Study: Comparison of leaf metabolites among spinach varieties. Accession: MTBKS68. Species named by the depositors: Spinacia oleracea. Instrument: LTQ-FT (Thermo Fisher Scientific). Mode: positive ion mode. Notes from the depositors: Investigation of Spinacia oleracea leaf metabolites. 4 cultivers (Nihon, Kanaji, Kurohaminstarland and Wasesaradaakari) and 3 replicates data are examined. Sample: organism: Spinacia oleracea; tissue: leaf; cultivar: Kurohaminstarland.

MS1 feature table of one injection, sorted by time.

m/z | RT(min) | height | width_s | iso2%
1211.679 | 31.10 | 1.4e4 | 35 | -
224.185 | 31.10 | 1.3e4 | 30 | -
969.496 | 31.10 | 9.5e3 | 29 | -
188.019 | 31.10 | 9.1e3 | 29 | -
1103.699 | 31.10 | 7.9e3 | 60 | -
807.752 | 31.10 | 7.1e3 | 52 | -
266.228 | 31.10 | 6.4e3 | 14 | -
189.017 | 31.10 | 6.0e3 | 42 | -
379.038 | 31.13 | 2.9e4 | 12 | -
968.945 | 31.13 | 2.1e4 | 49 | -
692.821 | 31.13 | 1.2e4 | 22 | -
1495.699 | 31.13 | 1.2e4 | 68 | -
607.264 | 31.13 | 1.1e4 | 73 | -
539.624 | 31.13 | 1.0e4 | 33 | -
280.248 | 31.13 | 1.0e4 | 12 | -
244.191 | 31.17 | 4.8e4 | 8 | -
609.264 | 31.17 | 1.4e4 | 29 | -
807.622 | 31.20 | 3.1e4 | 50 | -
266.232 | 31.20 | 3.0e4 | 22 | -
1012.566 | 31.20 | 1.3e4 | 28 | -
553.260 | 31.20 | 1.3e4 | 29 | -
969.296 | 31.20 | 8.1e3 | 38 | -
969.695 | 31.20 | 7.1e3 | 29 | -
540.601 | 31.20 | 6.3e3 | 52 | -
541.281 | 31.23 | 2.2e4 | 46 | -
731.264 | 31.23 | 1.7e4 | 8 | -
449.266 | 31.23 | 1.5e4 | 70 | -
970.348 | 31.23 | 1.4e4 | 10 | -
969.092 | 31.23 | 5.6e3 | 16 | -
142.097 | 31.27 | 2.6e4 | 29 | -
649.394 | 31.27 | 2.6e4 | 9 | -
844.808 | 31.27 | 2.5e4 | 21 | -
391.284 | 31.30 | 7.4e3 | 49 | -
844.474 | 31.34 | 4.6e4 | 65 | -
1012.766 | 31.34 | 2.7e4 | 33 | -
381.035 | 31.34 | 1.6e4 | 53 | -
808.088 | 31.34 | 1.1e4 | 52 | -
236.184 | 31.38 | 3.6e4 | 31 | -
1044.761 | 31.38 | 2.4e4 | 35 | -
692.534 | 31.38 | 9.6e3 | 52 | -
394.312 | 31.38 | 8.3e3 | 24 | -
188.019 | 31.38 | 6.7e3 | 17 | -
844.603 | 31.38 | 6.7e3 | 33 | -
810.951 | 31.38 | 4.9e3 | 20 | -
235.183 | 31.38 | 4.6e3 | 18 | -
844.436 | 31.42 | 5.3e3 | 47 | -
1044.962 | 31.45 | 3.3e4 | 37 | -
1013.368 | 31.45 | 3.2e4 | 58 | -
249.206 | 31.45 | 1.5e4 | 74 | -
449.266 | 31.45 | 8.0e3 | 16 | -
1013.168 | 31.49 | 3.7e4 | 42 | -
1045.363 | 31.49 | 3.1e4 | 41 | -
381.035 | 31.49 | 1.1e4 | 29 | -
844.140 | 31.53 | 4.0e4 | 44 | -
1045.162 | 31.53 | 3.2e4 | 48 | -
1012.967 | 31.53 | 3.0e4 | 69 | -
609.263 | 31.53 | 1.3e4 | 23 | -
189.017 | 31.53 | 4.9e3 | 29 | -
713.170 | 31.56 | 4.3e4 | 9 | -
843.973 | 31.56 | 2.2e4 | 33 | -
1013.569 | 31.56 | 1.9e4 | 41 | -
845.141 | 31.56 | 1.6e4 | 16 | -
553.261 | 31.56 | 1.4e4 | 16 | -
1013.768 | 31.56 | 1.1e4 | 31 | -
1140.651 | 31.56 | 8.9e3 | 49 | -
143.118 | 31.56 | 7.5e3 | 63 | -
405.208 | 31.60 | 5.7e3 | 59 | -
551.351 | 31.64 | 1.0e4 | 23 | -
726.358 | 31.64 | 5.8e3 | 22 | -
266.232 | 31.68 | 3.1e4 | 23 | -
382.029 | 31.68 | 1.4e4 | 91 | -
1013.114 | 31.68 | 4.7e3 | 18 | -
304.636 | 31.68 | 4.3e3 | 33 | -
188.019 | 31.75 | 1.0e4 | 27 | -
142.097 | 31.79 | 2.7e4 | 20 | -
541.614 | 31.79 | 8.7e3 | 20 | -
1101.639 | 31.79 | 5.8e3 | 15 | -
377.041 | 31.83 | 4.0e4 | 11 | -
280.248 | 31.86 | 1.0e4 | 97 | -
377.041 | 31.93 | 4.9e4 | 38 | -
142.097 | 31.93 | 2.0e4 | 9 | -
609.264 | 31.93 | 1.3e4 | 13 | -
142.097 | 31.93 | 4.9e3 | 24 | -
189.018 | 32.01 | 4.8e3 | 17 | -
266.232 | 32.05 | 3.0e4 | 18 | -
142.097 | 32.05 | 2.0e4 | 9 | -
394.318 | 32.05 | 1.1e4 | 31 | -
143.118 | 32.05 | 5.7e3 | 17 | -
540.955 | 32.05 | 5.0e3 | 13 | -
470.356 | 32.08 | 1.9e4 | 38 | -
266.232 | 32.15 | 3.5e4 | 16 | -
812.417 | 32.19 | 1.0e4 | 102 | -
1004.498 | 32.22 | 1.3e4 | 14 | -
348.570 | 32.26 | 1.6e4 | 10 | -
198.185 | 32.29 | 8.8e3 | 29 | -
142.097 | 32.35 | 2.2e4 | 18 | -
810.933 | 32.35 | 6.4e3 | 16 | -
236.184 | 32.38 | 3.5e4 | 44 | -
378.031 | 32.38 | 2.4e4 | 42 | -
609.299 | 32.38 | 8.7e3 | 22 | -
215.163 | 32.42 | 2.3e4 | 8 | -
224.185 | 32.42 | 1.3e4 | 64 | -
609.264 | 32.42 | 1.1e4 | 8 | -
380.036 | 32.42 | 6.1e3 | 17 | -
266.232 | 32.45 | 3.3e4 | 9 | -
188.019 | 32.45 | 1.4e4 | 17 | -
378.042 | 32.45 | 8.4e3 | 84 | -
810.447 | 32.49 | 5.2e3 | 39 | -
439.357 | 32.53 | 3.2e4 | 13 | -
633.398 | 32.53 | 1.8e4 | 11 | -
189.018 | 32.53 | 6.4e3 | 11 | -
610.263 | 32.53 | 5.4e3 | 55 | -
316.284 | 32.56 | 3.3e4 | 9 | -
667.128 | 32.60 | 2.5e4 | 11 | -
198.185 | 32.60 | 7.8e3 | 15 | -
266.232 | 32.67 | 3.1e4 | 29 | -
142.097 | 32.67 | 1.9e4 | 30 | -
249.206 | 32.67 | 1.4e4 | 29 | -
992.929 | 32.67 | 9.5e3 | 28 | -
856.523 | 32.71 | 6.1e3 | 22 | -
377.041 | 32.75 | 4.3e4 | 22 | -
1140.652 | 32.75 | 1.1e4 | 37 | -
818.413 | 32.75 | 6.9e3 | 11 | -
379.038 | 32.78 | 2.9e4 | 20 | -
541.281 | 32.78 | 2.3e4 | 139 | -
143.118 | 32.78 | 6.9e3 | 66 | -
992.552 | 32.82 | 2.8e4 | 40 | -
394.324 | 32.82 | 1.3e4 | 13 | -
1240.689 | 32.82 | 1.2e4 | 13 | -
142.097 | 32.86 | 2.2e4 | 24 | -
607.264 | 32.86 | 1.2e4 | 29 | -
736.490 | 32.86 | 7.5e3 | 22 | -
359.075 | 32.86 | 5.8e3 | 24 | -
993.555 | 32.90 | 4.6e4 | 40 | -
1240.938 | 32.90 | 1.6e4 | 31 | -
1132.736 | 32.90 | 7.7e3 | 64 | -
1103.701 | 32.90 | 7.5e3 | 31 | -
1118.655 | 32.90 | 5.3e3 | 29 | -
1241.188 | 32.93 | 1.3e4 | 33 | -
992.729 | 32.93 | 8.8e3 | 13 | -
993.130 | 32.97 | 1.1e4 | 15 | -
993.504 | 33.03 | 6.1e3 | 22 | -
236.184 | 33.07 | 2.9e4 | 30 | -
1123.675 | 33.07 | 2.0e4 | 48 | -
391.284 | 33.07 | 9.0e3 | 139 | -
347.076 | 33.07 | 6.7e3 | 16 | -
992.702 | 33.07 | 6.1e3 | 47 | -
224.185 | 33.11 | 1.3e4 | 11 | -
553.260 | 33.11 | 1.2e4 | 28 | -
551.350 | 33.11 | 1.1e4 | 25 | -
394.328 | 33.11 | 8.8e3 | 21 | -
611.213 | 33.11 | 6.1e3 | 26 | -
540.935 | 33.11 | 5.1e3 | 30 | -
142.097 | 33.19 | 2.0e4 | 17 | -
810.949 | 33.19 | 4.7e3 | 48 | -
376.043 | 33.22 | 1.6e4 | 21 | -
651.134 | 33.29 | 5.5e4 | 10 | -
230.248 | 33.29 | 5.5e4 | 8 | -
235.182 | 33.29 | 1.2e4 | 14 | -
405.208 | 33.32 | 5.9e3 | 66 | -
784.603 | 33.36 | 6.1e3 | 14 | -
198.185 | 33.39 | 7.0e3 | 12 | -
266.232 | 33.42 | 3.1e4 | 29 | -
235.165 | 33.46 | 1.2e4 | 53 | -
249.206 | 33.49 | 1.3e4 | 12 | -
266.232 | 33.53 | 3.4e4 | 17 | -
142.097 | 33.53 | 2.0e4 | 14 | -
553.595 | 33.53 | 8.3e3 | 33 | -
551.351 | 33.53 | 4.1e3 | 10 | -
470.356 | 33.56 | 1.9e4 | 66 | -
811.382 | 33.56 | 9.5e3 | 71 | -
856.521 | 33.56 | 9.5e3 | 37 | -
540.599 | 33.56 | 6.4e3 | 66 | -
189.017 | 33.56 | 6.2e3 | 17 | -
612.207 | 33.60 | 1.9e4 | 94 | -
714.550 | 33.60 | 1.5e4 | 75 | -
736.490 | 33.60 | 7.4e3 | 11 | -
377.041 | 33.63 | 3.9e4 | 28 | -
236.184 | 33.63 | 3.0e4 | 28 | -
811.065 | 33.63 | 3.5e3 | 17 | -
469.353 | 33.67 | 4.4e4 | 229 | -
142.097 | 33.67 | 1.7e4 | 8 | -
856.395 | 33.67 | 1.7e4 | 16 | -
610.210 | 33.67 | 1.4e4 | 54 | -
324.207 | 33.67 | 5.4e3 | 14 | -
377.034 | 33.67 | 4.8e3 | 33 | -
839.369 | 33.70 | 2.1e4 | 21 | -
810.433 | 33.70 | 8.1e3 | 35 | -
812.417 | 33.77 | 9.3e3 | 21 | -
541.280 | 33.80 | 2.3e4 | 10 | -
142.097 | 33.80 | 1.8e4 | 33 | -
198.185 | 33.80 | 6.8e3 | 10 | -
361.091 | 33.83 | 9.1e3 | 19 | -
143.118 | 33.83 | 4.9e3 | 8 | -
304.637 | 33.83 | 3.9e3 | 10 | -
812.442 | 33.91 | 2.4e4 | 10 | -
188.019 | 33.91 | 9.1e3 | 27 | -
394.320 | 33.91 | 8.6e3 | 10 | -
380.023 | 33.91 | 6.3e3 | 43 | -
1118.647 | 33.91 | 6.0e3 | 27 | -
